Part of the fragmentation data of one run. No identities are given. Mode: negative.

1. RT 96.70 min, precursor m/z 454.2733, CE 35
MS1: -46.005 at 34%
| m/z | rel. int. |
|---|---|
| 408.258 | 100 |
| 436.110 | 5 |

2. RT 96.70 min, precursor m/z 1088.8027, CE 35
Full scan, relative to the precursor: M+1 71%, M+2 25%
| m/z | rel. int. |
|---|---|
| 532.097 | 9 |
| 595.402 | 4 |
| 637.995 | 4 |
| 650.693 | 4 |
| 713.872 | 3 |
| 715.087 | 7 |
| 740.474 | 11 |
| 741.561 | 21 |
| 744.352 | 10 |
| 758.522 | 19 |
| 759.634 | 9 |
| 790.788 | 5 |
| 819.212 | 6 |
| 836.472 | 3 |
| 971.655 | 16 |
| 982.526 | 14 |
| 1043.697 | 100 |
| 1045.875 | 42 |
| 1059.502 | 39 |
| 1071.630 | 12 |
| 1072.320 | 6 |

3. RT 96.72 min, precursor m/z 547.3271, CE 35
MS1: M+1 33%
| m/z | rel. int. |
|---|---|
| 175.090 | 6 |
| 387.323 | 20 |
| 455.388 | 55 |
| 473.447 | 100 |
| 529.370 | 5 |

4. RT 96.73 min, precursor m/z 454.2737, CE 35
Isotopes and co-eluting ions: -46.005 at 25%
| m/z | rel. int. |
|---|---|
| 407.497 | 22 |
| 408.396 | 100 |
| 436.097 | 6 |

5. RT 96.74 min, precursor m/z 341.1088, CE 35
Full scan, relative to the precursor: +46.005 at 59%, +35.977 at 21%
| m/z | rel. int. |
|---|---|
| 113.050 | 8 |
| 118.962 | 10 |
| 131.095 | 4 |
| 143.056 | 13 |
| 149.072 | 4 |
| 150.878 | 12 |
| 161.014 | 27 |
| 163.981 | 10 |
| 175.035 | 9 |
| 175.904 | 6 |
| 179.057 | 81 |
| 189.189 | 7 |
| 199.126 | 11 |
| 204.076 | 100 |
| 205.243 | 4 |
| 208.044 | 3 |
| 257.225 | 3 |
| 272.249 | 14 |
| 283.306 | 4 |
| 285.172 | 17 |
| 297.297 | 30 |
| 299.323 | 42 |
| 305.240 | 5 |
| 311.193 | 4 |
| 321.215 | 7 |
| 323.268 | 79 |
| 325.369 | 19 |
| 326.406 | 5 |

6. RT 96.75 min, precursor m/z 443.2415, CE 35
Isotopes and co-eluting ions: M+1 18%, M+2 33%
| m/z | rel. int. |
|---|---|
| 149.035 | 4 |
| 232.951 | 4 |
| 237.217 | 6 |
| 243.196 | 7 |
| 259.317 | 5 |
| 278.196 | 4 |
| 298.962 | 4 |
| 300.979 | 4 |
| 331.213 | 6 |
| 335.120 | 5 |
| 336.988 | 6 |
| 339.301 | 12 |
| 354.287 | 4 |
| 355.100 | 17 |
| 359.365 | 4 |
| 373.263 | 4 |
| 374.303 | 7 |
| 381.194 | 100 |
| 386.908 | 7 |
| 388.453 | 35 |
| 390.352 | 5 |
| 399.390 | 15 |
| 401.327 | 33 |
| 409.080 | 15 |
| 416.131 | 5 |
| 416.809 | 7 |
| 427.204 | 40 |
| 429.449 | 4 |

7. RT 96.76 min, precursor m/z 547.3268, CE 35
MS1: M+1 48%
| m/z | rel. int. |
|---|---|
| 175.031 | 5 |
| 387.449 | 15 |
| 455.462 | 57 |
| 473.400 | 100 |

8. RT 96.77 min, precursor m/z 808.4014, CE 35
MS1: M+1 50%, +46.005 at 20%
| m/z | rel. int. |
|---|---|
| 653.418 | 4 |
| 666.628 | 5 |
| 710.662 | 8 |
| 713.381 | 4 |
| 728.602 | 46 |
| 761.550 | 13 |
| 764.399 | 100 |
| 789.443 | 8 |
| 790.464 | 6 |

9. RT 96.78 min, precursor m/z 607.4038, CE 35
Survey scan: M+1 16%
| m/z | rel. int. |
|---|---|
| 243.953 | 10 |
| 269.757 | 23 |
| 365.275 | 29 |
| 401.066 | 21 |
| 447.237 | 15 |
| 452.492 | 14 |
| 455.934 | 21 |
| 462.222 | 18 |
| 465.721 | 16 |
| 468.308 | 13 |
| 477.477 | 17 |
| 478.388 | 13 |
| 503.506 | 23 |
| 519.157 | 33 |
| 521.598 | 30 |
| 523.191 | 16 |
| 538.739 | 15 |
| 545.500 | 49 |
| 547.259 | 92 |
| 553.495 | 43 |
| 559.405 | 10 |
| 561.225 | 44 |
| 563.480 | 78 |
| 571.468 | 31 |
| 577.456 | 25 |
| 580.318 | 30 |
| 588.614 | 24 |
| 589.367 | 100 |

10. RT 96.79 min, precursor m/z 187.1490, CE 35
| m/z | rel. int. |
|---|---|
| 79.055 | 4 |
| 92.958 | 3 |
| 101.029 | 6 |
| 101.952 | 4 |
| 115.142 | 3 |
| 116.065 | 5 |
| 116.986 | 8 |
| 124.890 | 13 |
| 141.174 | 9 |
| 142.864 | 100 |
| 144.103 | 5 |
| 168.958 | 39 |
| 170.877 | 10 |

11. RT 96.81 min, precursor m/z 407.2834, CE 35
| m/z | rel. int. |
|---|---|
| 343.329 | 4 |
| 389.324 | 100 |

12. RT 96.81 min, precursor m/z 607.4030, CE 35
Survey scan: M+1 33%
| m/z | rel. int. |
|---|---|
| 303.046 | 11 |
| 316.229 | 14 |
| 340.376 | 15 |
| 371.374 | 12 |
| 384.153 | 16 |
| 399.004 | 11 |
| 438.488 | 18 |
| 442.982 | 9 |
| 473.985 | 25 |
| 475.324 | 8 |
| 504.244 | 11 |
| 520.270 | 27 |
| 521.417 | 25 |
| 530.967 | 22 |
| 531.713 | 28 |
| 535.255 | 9 |
| 537.252 | 13 |
| 547.362 | 100 |
| 553.453 | 28 |
| 561.270 | 29 |
| 563.645 | 28 |
| 565.476 | 36 |
| 570.184 | 19 |
| 571.056 | 9 |
| 587.052 | 9 |
| 589.463 | 71 |
| 592.398 | 26 |
| 602.321 | 17 |

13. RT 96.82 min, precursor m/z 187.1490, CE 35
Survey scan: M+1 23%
| m/z | rel. int. |
|---|---|
| 64.931 | 11 |
| 92.903 | 5 |
| 101.051 | 18 |
| 101.927 | 49 |
| 114.876 | 19 |
| 116.084 | 4 |
| 117.122 | 5 |
| 129.043 | 6 |
| 140.936 | 18 |
| 142.816 | 100 |
| 169.162 | 21 |
| 171.209 | 8 |
| 172.103 | 7 |

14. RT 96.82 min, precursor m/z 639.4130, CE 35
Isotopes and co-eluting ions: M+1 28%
| m/z | rel. int. |
|---|---|
| 231.225 | 15 |
| 311.301 | 13 |
| 341.225 | 11 |
| 389.372 | 28 |
| 435.401 | 15 |
| 453.217 | 20 |
| 471.240 | 28 |
| 491.226 | 22 |
| 504.901 | 24 |
| 511.448 | 13 |
| 523.331 | 16 |
| 525.090 | 16 |
| 527.043 | 12 |
| 529.072 | 21 |
| 531.057 | 40 |
| 549.239 | 15 |
| 555.198 | 19 |
| 565.664 | 14 |
| 567.247 | 22 |
| 571.422 | 27 |
| 575.588 | 14 |
| 585.719 | 18 |
| 593.266 | 86 |
| 595.443 | 47 |
| 596.394 | 23 |
| 603.557 | 13 |
| 621.199 | 100 |
| 630.077 | 31 |

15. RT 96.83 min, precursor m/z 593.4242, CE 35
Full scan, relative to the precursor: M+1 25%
| m/z | rel. int. |
|---|---|
| 235.197 | 11 |
| 283.985 | 9 |
| 290.344 | 7 |
| 299.120 | 67 |
| 333.014 | 8 |
| 339.280 | 23 |
| 361.367 | 21 |
| 365.357 | 6 |
| 379.189 | 15 |
| 417.401 | 16 |
| 443.305 | 6 |
| 462.453 | 9 |
| 476.780 | 6 |
| 478.287 | 6 |
| 479.348 | 8 |
| 492.730 | 9 |
| 503.316 | 12 |
| 504.443 | 8 |
| 528.005 | 21 |
| 547.282 | 6 |
| 549.549 | 100 |
| 557.324 | 12 |
| 558.423 | 8 |
| 575.533 | 45 |
| 576.397 | 39 |
| 577.539 | 25 |
| 578.511 | 18 |
| 585.188 | 11 |

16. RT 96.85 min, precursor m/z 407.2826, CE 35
| m/z | rel. int. |
|---|---|
| 343.455 | 4 |
| 389.359 | 100 |

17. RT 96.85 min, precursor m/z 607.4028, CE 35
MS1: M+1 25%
| m/z | rel. int. |
|---|---|
| 186.013 | 10 |
| 256.285 | 10 |
| 270.997 | 25 |
| 313.136 | 8 |
| 345.336 | 9 |
| 350.194 | 6 |
| 393.074 | 6 |
| 403.694 | 7 |
| 407.330 | 11 |
| 475.293 | 8 |
| 487.960 | 21 |
| 506.365 | 6 |
| 529.526 | 21 |
| 531.366 | 13 |
| 533.599 | 16 |
| 540.123 | 23 |
| 547.457 | 23 |
| 563.410 | 57 |
| 565.513 | 15 |
| 569.234 | 6 |
| 571.275 | 13 |
| 575.577 | 57 |
| 577.680 | 7 |
| 579.458 | 15 |
| 585.621 | 20 |
| 587.267 | 8 |
| 589.344 | 100 |
| 592.295 | 12 |

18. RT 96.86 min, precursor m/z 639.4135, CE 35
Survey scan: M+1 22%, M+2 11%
| m/z | rel. int. |
|---|---|
| 231.201 | 34 |
| 315.060 | 27 |
| 321.295 | 48 |
| 341.192 | 26 |
| 387.284 | 34 |
| 401.231 | 30 |
| 438.951 | 17 |
| 495.286 | 18 |
| 531.382 | 25 |
| 540.297 | 22 |
| 549.333 | 36 |
| 554.372 | 26 |
| 557.755 | 20 |
| 559.413 | 28 |
| 565.202 | 24 |
| 567.051 | 22 |
| 567.911 | 15 |
| 571.331 | 18 |
| 574.665 | 21 |
| 579.905 | 37 |
| 581.548 | 27 |
| 593.359 | 31 |
| 595.210 | 100 |
| 596.308 | 22 |
| 607.806 | 29 |
| 609.724 | 59 |
| 621.253 | 21 |
| 623.472 | 28 |

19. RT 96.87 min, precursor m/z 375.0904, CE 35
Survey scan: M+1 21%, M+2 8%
| m/z | rel. int. |
|---|---|
| 116.877 | 100 |
| 138.895 | 4 |
| 263.259 | 4 |
| 287.288 | 9 |
| 303.256 | 8 |
| 317.234 | 3 |
| 330.286 | 5 |
| 331.252 | 12 |
| 339.213 | 4 |
| 343.380 | 5 |
| 356.420 | 18 |
| 357.310 | 17 |

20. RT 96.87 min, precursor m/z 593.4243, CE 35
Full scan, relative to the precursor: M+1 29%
| m/z | rel. int. |
|---|---|
| 253.217 | 19 |
| 284.010 | 34 |
| 285.204 | 13 |
| 299.234 | 52 |
| 321.359 | 23 |
| 339.121 | 31 |
| 344.696 | 24 |
| 354.043 | 12 |
| 361.213 | 29 |
| 431.473 | 15 |
| 441.703 | 15 |
| 466.287 | 30 |
| 473.492 | 12 |
| 499.248 | 12 |
| 505.523 | 26 |
| 546.356 | 31 |
| 547.165 | 13 |
| 549.737 | 100 |
| 553.212 | 18 |
| 556.477 | 21 |
| 557.383 | 25 |
| 558.462 | 22 |
| 565.359 | 18 |
| 575.642 | 66 |
| 576.394 | 12 |
| 577.447 | 41 |
| 578.620 | 69 |
| 589.522 | 16 |

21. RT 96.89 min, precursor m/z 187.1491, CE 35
| m/z | rel. int. |
|---|---|
| 58.998 | 11 |
| 101.011 | 62 |
| 103.074 | 6 |
| 111.077 | 8 |
| 115.011 | 37 |
| 117.114 | 86 |
| 125.106 | 80 |
| 127.027 | 14 |
| 128.107 | 26 |
| 129.023 | 49 |
| 145.100 | 52 |
| 168.978 | 93 |
| 171.044 | 100 |
| 183.066 | 9 |

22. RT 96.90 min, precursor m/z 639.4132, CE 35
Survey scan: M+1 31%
| m/z | rel. int. |
|---|---|
| 209.047 | 14 |
| 216.100 | 17 |
| 231.044 | 23 |
| 357.210 | 22 |
| 367.368 | 23 |
| 370.914 | 20 |
| 387.770 | 17 |
| 435.429 | 17 |
| 442.252 | 25 |
| 471.270 | 19 |
| 513.002 | 17 |
| 517.398 | 15 |
| 523.760 | 23 |
| 525.249 | 32 |
| 541.454 | 30 |
| 561.538 | 54 |
| 577.582 | 13 |
| 579.639 | 61 |
| 580.614 | 26 |
| 592.879 | 42 |
| 593.523 | 54 |
| 596.530 | 100 |
| 603.479 | 78 |
| 606.877 | 23 |
| 620.480 | 70 |
| 621.378 | 96 |
| 622.068 | 17 |
| 624.294 | 35 |

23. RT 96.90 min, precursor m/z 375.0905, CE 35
| m/z | rel. int. |
|---|---|
| 110.913 | 20 |
| 114.900 | 16 |
| 138.953 | 6 |
| 143.116 | 17 |
| 148.088 | 8 |
| 203.211 | 8 |
| 229.158 | 11 |
| 231.209 | 8 |
| 234.228 | 6 |
| 250.054 | 6 |
| 259.266 | 17 |
| 273.167 | 10 |
| 279.286 | 15 |
| 287.319 | 70 |
| 289.174 | 6 |
| 291.214 | 13 |
| 293.367 | 16 |
| 297.104 | 11 |
| 303.189 | 15 |
| 313.215 | 12 |
| 317.342 | 61 |
| 329.026 | 25 |
| 332.823 | 12 |
| 339.306 | 23 |
| 348.418 | 12 |
| 355.832 | 21 |
| 356.755 | 100 |
| 358.834 | 18 |

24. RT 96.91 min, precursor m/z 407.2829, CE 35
| m/z | rel. int. |
|---|---|
| 343.342 | 4 |
| 389.306 | 100 |

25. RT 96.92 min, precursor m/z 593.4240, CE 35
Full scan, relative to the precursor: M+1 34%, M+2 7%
| m/z | rel. int. |
|---|---|
| 296.165 | 10 |
| 299.066 | 71 |
| 339.338 | 31 |
| 354.271 | 15 |
| 395.210 | 9 |
| 447.055 | 8 |
| 456.523 | 9 |
| 463.476 | 21 |
| 478.587 | 23 |
| 490.364 | 8 |
| 501.377 | 20 |
| 509.461 | 9 |
| 513.580 | 10 |
| 523.538 | 9 |
| 525.281 | 35 |
| 532.928 | 12 |
| 535.780 | 15 |
| 547.215 | 13 |
| 549.651 | 21 |
| 557.604 | 56 |
| 559.579 | 19 |
| 561.608 | 17 |
| 565.624 | 13 |
| 575.149 | 10 |
| 575.989 | 71 |
| 577.488 | 100 |
| 578.383 | 37 |
| 587.699 | 12 |

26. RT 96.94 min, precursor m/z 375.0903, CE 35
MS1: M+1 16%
| m/z | rel. int. |
|---|---|
| 116.868 | 100 |
| 303.259 | 4 |
| 313.316 | 7 |
| 317.201 | 11 |
| 331.342 | 10 |
| 339.368 | 3 |
| 356.418 | 7 |
| 357.314 | 11 |

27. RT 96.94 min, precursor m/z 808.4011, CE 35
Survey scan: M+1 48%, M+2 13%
| m/z | rel. int. |
|---|---|
| 653.576 | 3 |
| 711.470 | 4 |
| 728.436 | 26 |
| 729.464 | 54 |
| 762.377 | 3 |
| 764.511 | 73 |
| 765.537 | 100 |
| 790.443 | 8 |
| 791.469 | 11 |

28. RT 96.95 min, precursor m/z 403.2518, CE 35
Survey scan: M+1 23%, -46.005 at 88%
| m/z | rel. int. |
|---|---|
| 149.119 | 3 |
| 152.935 | 7 |
| 205.986 | 4 |
| 207.167 | 3 |
| 229.263 | 5 |
| 247.283 | 4 |
| 261.195 | 3 |
| 285.713 | 4 |
| 309.162 | 4 |
| 311.327 | 5 |
| 315.260 | 3 |
| 337.390 | 5 |
| 343.226 | 3 |
| 345.131 | 3 |
| 347.323 | 6 |
| 357.112 | 19 |
| 358.275 | 4 |
| 359.385 | 26 |
| 367.111 | 8 |
| 369.424 | 7 |
| 381.927 | 15 |
| 385.227 | 75 |
| 385.920 | 5 |
| 387.411 | 100 |
| 388.369 | 18 |
| 389.084 | 6 |

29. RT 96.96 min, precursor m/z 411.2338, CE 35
| m/z | rel. int. |
|---|---|
| 193.237 | 5 |
| 227.001 | 3 |
| 253.291 | 5 |
| 263.332 | 5 |
| 326.161 | 6 |
| 329.122 | 8 |
| 339.365 | 100 |
| 353.207 | 6 |
| 357.395 | 10 |
| 365.165 | 14 |
| 365.788 | 4 |
| 367.222 | 36 |
| 368.370 | 3 |
| 375.341 | 4 |
| 377.423 | 3 |
| 390.187 | 12 |
| 392.421 | 40 |
| 393.351 | 56 |
| 396.228 | 4 |

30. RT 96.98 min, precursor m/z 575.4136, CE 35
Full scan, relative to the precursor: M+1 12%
| m/z | rel. int. |
|---|---|
| 168.855 | 8 |
| 244.071 | 7 |
| 244.936 | 5 |
| 275.012 | 5 |
| 282.159 | 5 |
| 298.835 | 5 |
| 315.300 | 5 |
| 320.027 | 5 |
| 333.264 | 16 |
| 334.316 | 8 |
| 340.056 | 5 |
| 403.305 | 9 |
| 421.322 | 16 |
| 446.439 | 6 |
| 449.532 | 9 |
| 450.240 | 5 |
| 494.446 | 5 |
| 503.287 | 13 |
| 507.432 | 5 |
| 513.169 | 15 |
| 519.577 | 100 |
| 521.599 | 52 |
| 528.787 | 9 |
| 529.652 | 7 |
| 531.208 | 67 |
| 539.169 | 15 |
| 557.435 | 54 |
| 558.102 | 14 |

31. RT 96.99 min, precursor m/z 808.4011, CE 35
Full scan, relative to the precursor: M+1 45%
| m/z | rel. int. |
|---|---|
| 667.730 | 3 |
| 711.608 | 10 |
| 728.390 | 10 |
| 729.541 | 62 |
| 764.490 | 42 |
| 765.454 | 100 |
| 790.727 | 10 |
| 791.427 | 6 |
| 802.083 | 3 |

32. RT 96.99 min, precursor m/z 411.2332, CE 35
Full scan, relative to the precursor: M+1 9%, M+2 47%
| m/z | rel. int. |
|---|---|
| 229.184 | 7 |
| 258.177 | 7 |
| 267.244 | 5 |
| 330.766 | 4 |
| 339.343 | 100 |
| 341.354 | 10 |
| 348.771 | 3 |
| 357.240 | 21 |
| 365.132 | 28 |
| 366.086 | 11 |
| 367.199 | 33 |
| 371.271 | 4 |
| 373.252 | 11 |
| 381.444 | 5 |
| 391.412 | 16 |
| 392.438 | 78 |
| 393.345 | 68 |
| 395.207 | 19 |

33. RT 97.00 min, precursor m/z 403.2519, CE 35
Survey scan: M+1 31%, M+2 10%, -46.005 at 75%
| m/z | rel. int. |
|---|---|
| 135.138 | 8 |
| 151.917 | 4 |
| 191.039 | 4 |
| 260.908 | 9 |
| 275.163 | 11 |
| 311.669 | 3 |
| 315.332 | 3 |
| 317.259 | 5 |
| 330.802 | 3 |
| 339.401 | 57 |
| 341.213 | 6 |
| 347.287 | 4 |
| 359.224 | 37 |
| 365.261 | 4 |
| 373.004 | 11 |
| 375.282 | 10 |
| 381.076 | 3 |
| 381.756 | 37 |
| 383.990 | 11 |
| 385.295 | 90 |
| 387.369 | 100 |

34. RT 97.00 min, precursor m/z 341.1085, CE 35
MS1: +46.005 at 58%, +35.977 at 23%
| m/z | rel. int. |
|---|---|
| 101.073 | 3 |
| 112.949 | 11 |
| 118.860 | 7 |
| 131.028 | 6 |
| 142.897 | 9 |
| 161.077 | 17 |
| 178.949 | 78 |
| 182.960 | 3 |
| 197.122 | 5 |
| 204.019 | 16 |
| 214.112 | 4 |
| 247.237 | 3 |
| 272.189 | 5 |
| 281.011 | 10 |
| 285.213 | 7 |
| 287.161 | 3 |
| 296.271 | 5 |
| 297.373 | 24 |
| 299.214 | 14 |
| 313.247 | 8 |
| 322.159 | 32 |
| 323.294 | 100 |
| 324.208 | 6 |
| 325.239 | 15 |
| 326.039 | 3 |

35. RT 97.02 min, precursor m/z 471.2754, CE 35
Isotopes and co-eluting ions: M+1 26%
| m/z | rel. int. |
|---|---|
| 159.890 | 9 |
| 175.051 | 29 |
| 371.415 | 14 |
| 425.054 | 3 |
| 427.407 | 20 |
| 439.456 | 100 |
| 440.408 | 8 |
| 452.667 | 4 |
| 453.419 | 6 |
| 456.212 | 3 |

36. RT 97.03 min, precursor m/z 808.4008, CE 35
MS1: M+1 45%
| m/z | rel. int. |
|---|---|
| 478.381 | 4 |
| 653.768 | 4 |
| 654.653 | 4 |
| 710.667 | 10 |
| 711.537 | 4 |
| 728.393 | 21 |
| 729.445 | 41 |
| 762.542 | 6 |
| 763.528 | 8 |
| 764.445 | 31 |
| 765.457 | 100 |
| 790.942 | 6 |
| 791.585 | 5 |

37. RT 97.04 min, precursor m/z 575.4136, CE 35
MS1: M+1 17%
| m/z | rel. int. |
|---|---|
| 277.095 | 4 |
| 333.390 | 17 |
| 351.375 | 8 |
| 352.416 | 5 |
| 409.447 | 4 |
| 413.122 | 6 |
| 419.253 | 4 |
| 446.548 | 12 |
| 461.378 | 4 |
| 462.187 | 4 |
| 478.143 | 4 |
| 480.840 | 5 |
| 501.241 | 5 |
| 503.351 | 8 |
| 519.512 | 100 |
| 521.618 | 27 |
| 528.630 | 4 |
| 529.292 | 4 |
| 530.681 | 12 |
| 531.369 | 42 |
| 533.401 | 6 |
| 534.260 | 9 |
| 537.793 | 6 |
| 538.936 | 6 |
| 557.627 | 13 |

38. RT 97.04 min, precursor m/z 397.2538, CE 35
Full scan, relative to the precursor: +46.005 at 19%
| m/z | rel. int. |
|---|---|
| 194.957 | 25 |
| 215.016 | 8 |
| 261.225 | 4 |
| 265.256 | 8 |
| 298.868 | 9 |
| 311.046 | 5 |
| 315.230 | 4 |
| 317.175 | 4 |
| 323.227 | 44 |
| 325.378 | 52 |
| 327.224 | 8 |
| 328.735 | 4 |
| 333.072 | 18 |
| 336.316 | 10 |
| 339.269 | 6 |
| 341.237 | 4 |
| 343.413 | 58 |
| 351.341 | 8 |
| 352.134 | 6 |
| 353.336 | 26 |
| 359.262 | 31 |
| 362.091 | 7 |
| 367.445 | 19 |
| 369.156 | 7 |
| 377.297 | 32 |
| 379.302 | 100 |
| 380.248 | 15 |

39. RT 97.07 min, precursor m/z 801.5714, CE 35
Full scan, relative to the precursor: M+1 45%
| m/z | rel. int. |
|---|---|
| 281.286 | 70 |
| 291.015 | 3 |
| 295.299 | 4 |
| 469.500 | 4 |
| 491.234 | 5 |
| 517.101 | 13 |
| 528.045 | 4 |
| 561.430 | 6 |
| 639.505 | 4 |
| 739.581 | 4 |
| 747.592 | 3 |
| 755.237 | 100 |
| 757.827 | 7 |
| 765.651 | 5 |

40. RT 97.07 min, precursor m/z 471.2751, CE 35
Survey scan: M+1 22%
| m/z | rel. int. |
|---|---|
| 159.965 | 8 |
| 175.072 | 34 |
| 371.315 | 16 |
| 426.419 | 5 |
| 427.315 | 10 |
| 439.349 | 100 |
| 440.375 | 3 |
| 453.349 | 7 |

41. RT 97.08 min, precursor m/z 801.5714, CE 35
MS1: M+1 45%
| m/z | rel. int. |
|---|---|
| 281.300 | 34 |
| 282.271 | 10 |
| 458.243 | 4 |
| 476.506 | 4 |
| 492.426 | 3 |
| 505.536 | 6 |
| 518.568 | 10 |
| 520.348 | 9 |
| 521.402 | 3 |
| 684.037 | 15 |
| 707.626 | 4 |
| 714.684 | 6 |
| 738.091 | 11 |
| 742.843 | 5 |
| 755.549 | 28 |
| 756.418 | 100 |
| 778.310 | 4 |
| 783.746 | 4 |
| 784.609 | 4 |

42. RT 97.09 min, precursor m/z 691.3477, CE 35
| m/z | rel. int. |
|---|---|
| 250.983 | 14 |
| 339.332 | 20 |
| 355.189 | 17 |
| 415.249 | 12 |
| 419.359 | 14 |
| 452.372 | 20 |
| 477.000 | 21 |
| 478.394 | 24 |
| 494.510 | 12 |
| 515.407 | 21 |
| 517.280 | 18 |
| 531.491 | 11 |
| 537.469 | 56 |
| 548.293 | 13 |
| 562.360 | 19 |
| 573.376 | 29 |
| 575.179 | 14 |
| 587.329 | 43 |
| 613.285 | 20 |
| 617.309 | 15 |
| 640.579 | 16 |
| 644.724 | 90 |
| 645.787 | 20 |
| 647.306 | 31 |
| 654.717 | 39 |
| 659.526 | 19 |
| 673.448 | 100 |
| 674.247 | 20 |

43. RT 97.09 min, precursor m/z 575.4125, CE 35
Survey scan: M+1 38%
| m/z | rel. int. |
|---|---|
| 237.128 | 6 |
| 256.840 | 7 |
| 268.182 | 7 |
| 276.259 | 7 |
| 406.941 | 6 |
| 421.008 | 6 |
| 457.544 | 8 |
| 459.523 | 6 |
| 461.014 | 7 |
| 463.652 | 17 |
| 468.497 | 7 |
| 478.496 | 9 |
| 479.410 | 17 |
| 487.752 | 8 |
| 497.323 | 6 |
| 507.317 | 7 |
| 519.568 | 100 |
| 521.471 | 55 |
| 530.541 | 18 |
| 531.333 | 40 |
| 539.864 | 15 |
| 543.399 | 15 |
| 545.432 | 9 |
| 554.785 | 6 |
| 557.215 | 28 |
| 558.255 | 13 |
| 567.219 | 6 |
| 569.476 | 7 |

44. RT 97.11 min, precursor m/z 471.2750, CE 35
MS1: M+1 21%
| m/z | rel. int. |
|---|---|
| 160.017 | 9 |
| 175.050 | 37 |
| 295.363 | 5 |
| 371.428 | 18 |
| 426.198 | 6 |
| 427.294 | 13 |
| 439.357 | 100 |
| 440.439 | 4 |
| 453.437 | 5 |

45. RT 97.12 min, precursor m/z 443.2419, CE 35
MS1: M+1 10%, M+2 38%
| m/z | rel. int. |
|---|---|
| 160.925 | 6 |
| 190.976 | 6 |
| 243.090 | 8 |
| 259.025 | 8 |
| 277.263 | 12 |
| 279.258 | 7 |
| 285.247 | 5 |
| 293.335 | 5 |
| 311.242 | 4 |
| 313.269 | 6 |
| 339.253 | 7 |
| 353.371 | 27 |
| 355.412 | 7 |
| 365.436 | 4 |
| 369.249 | 32 |
| 374.852 | 13 |
| 380.783 | 6 |
| 385.224 | 5 |
| 387.479 | 100 |
| 389.075 | 6 |
| 399.250 | 62 |
| 401.093 | 5 |
| 407.218 | 19 |
| 413.723 | 4 |
| 415.335 | 9 |
| 425.229 | 36 |
| 427.363 | 4 |
| 428.369 | 11 |

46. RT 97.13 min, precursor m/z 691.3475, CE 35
| m/z | rel. int. |
|---|---|
| 267.092 | 16 |
| 367.187 | 18 |
| 394.470 | 16 |
| 403.365 | 22 |
| 433.153 | 36 |
| 453.482 | 14 |
| 497.521 | 16 |
| 522.493 | 21 |
| 529.320 | 17 |
| 537.155 | 63 |
| 545.423 | 15 |
| 569.284 | 34 |
| 589.461 | 19 |
| 593.534 | 21 |
| 605.990 | 21 |
| 629.148 | 38 |
| 631.770 | 19 |
| 637.323 | 37 |
| 643.874 | 16 |
| 644.602 | 38 |
| 645.599 | 30 |
| 646.328 | 19 |
| 647.614 | 43 |
| 654.561 | 100 |
| 655.506 | 19 |
| 672.840 | 84 |
| 673.443 | 70 |
| 674.624 | 16 |

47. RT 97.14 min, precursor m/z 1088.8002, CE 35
| m/z | rel. int. |
|---|---|
| 459.461 | 7 |
| 478.373 | 10 |
| 712.864 | 4 |
| 713.563 | 12 |
| 740.623 | 36 |
| 741.356 | 10 |
| 758.726 | 16 |
| 759.694 | 14 |
| 789.083 | 14 |
| 789.868 | 21 |
| 790.711 | 38 |
| 857.290 | 3 |
| 917.705 | 10 |
| 932.875 | 14 |
| 949.970 | 36 |
| 980.967 | 24 |
| 981.918 | 12 |
| 1029.128 | 5 |
| 1042.361 | 41 |
| 1043.156 | 17 |
| 1043.799 | 100 |
| 1045.911 | 6 |
| 1071.720 | 67 |
| 1072.574 | 29 |

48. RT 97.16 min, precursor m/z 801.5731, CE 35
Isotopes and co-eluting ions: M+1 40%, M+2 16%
| m/z | rel. int. |
|---|---|
| 255.300 | 34 |
| 451.272 | 3 |
| 491.304 | 11 |
| 499.291 | 6 |
| 517.236 | 7 |
| 573.837 | 5 |
| 741.282 | 11 |
| 747.704 | 3 |
| 755.142 | 100 |
| 757.566 | 6 |
| 781.321 | 5 |
| 783.533 | 6 |
| 793.769 | 8 |

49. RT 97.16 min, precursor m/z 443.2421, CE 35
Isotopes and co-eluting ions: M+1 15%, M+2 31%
| m/z | rel. int. |
|---|---|
| 130.983 | 7 |
| 175.179 | 7 |
| 194.876 | 4 |
| 243.098 | 41 |
| 261.239 | 3 |
| 275.133 | 7 |
| 289.354 | 13 |
| 292.873 | 4 |
| 335.354 | 17 |
| 337.248 | 19 |
| 340.060 | 4 |
| 343.362 | 5 |
| 353.371 | 21 |
| 355.284 | 5 |
| 369.401 | 27 |
| 387.476 | 64 |
| 390.280 | 13 |
| 397.204 | 6 |
| 398.275 | 10 |
| 399.414 | 49 |
| 402.055 | 5 |
| 403.008 | 9 |
| 407.473 | 52 |
| 413.339 | 9 |
| 424.218 | 7 |
| 425.318 | 100 |
| 427.929 | 6 |
| 435.286 | 6 |

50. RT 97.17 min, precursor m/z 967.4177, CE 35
| m/z | rel. int. |
|---|---|
| 357.441 | 20 |
| 384.297 | 16 |
| 441.029 | 54 |
| 467.251 | 23 |
| 522.529 | 28 |
| 555.308 | 15 |
| 625.398 | 12 |
| 627.780 | 16 |
| 640.555 | 22 |
| 661.523 | 49 |
| 667.558 | 27 |
| 673.410 | 22 |
| 693.366 | 15 |
| 700.680 | 24 |
| 725.582 | 65 |
| 858.402 | 19 |
| 888.520 | 28 |
| 920.586 | 37 |
| 921.452 | 62 |
| 923.310 | 13 |
| 941.735 | 47 |
| 949.067 | 100 |
| 952.483 | 57 |

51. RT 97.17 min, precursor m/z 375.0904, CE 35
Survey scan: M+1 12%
| m/z | rel. int. |
|---|---|
| 125.030 | 12 |
| 219.980 | 10 |
| 220.978 | 5 |
| 247.252 | 7 |
| 261.305 | 4 |
| 272.196 | 9 |
| 276.805 | 9 |
| 284.025 | 5 |
| 289.213 | 3 |
| 290.086 | 3 |
| 309.054 | 7 |
| 315.119 | 11 |
| 316.280 | 13 |
| 317.339 | 5 |
| 319.147 | 7 |
| 320.049 | 3 |
| 332.346 | 26 |
| 343.403 | 56 |
| 357.393 | 100 |
| 358.331 | 33 |
| 359.325 | 10 |

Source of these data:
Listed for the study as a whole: Petroselinum crispum, blank sample
Acquired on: LTQ-FT (Thermo Fisher Scientific)
Sample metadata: organism: Petroselinum crispum; treatment: cultivation shelf grown, 34S labeled; tissue: root
Project: LC-MS analysis of parsley
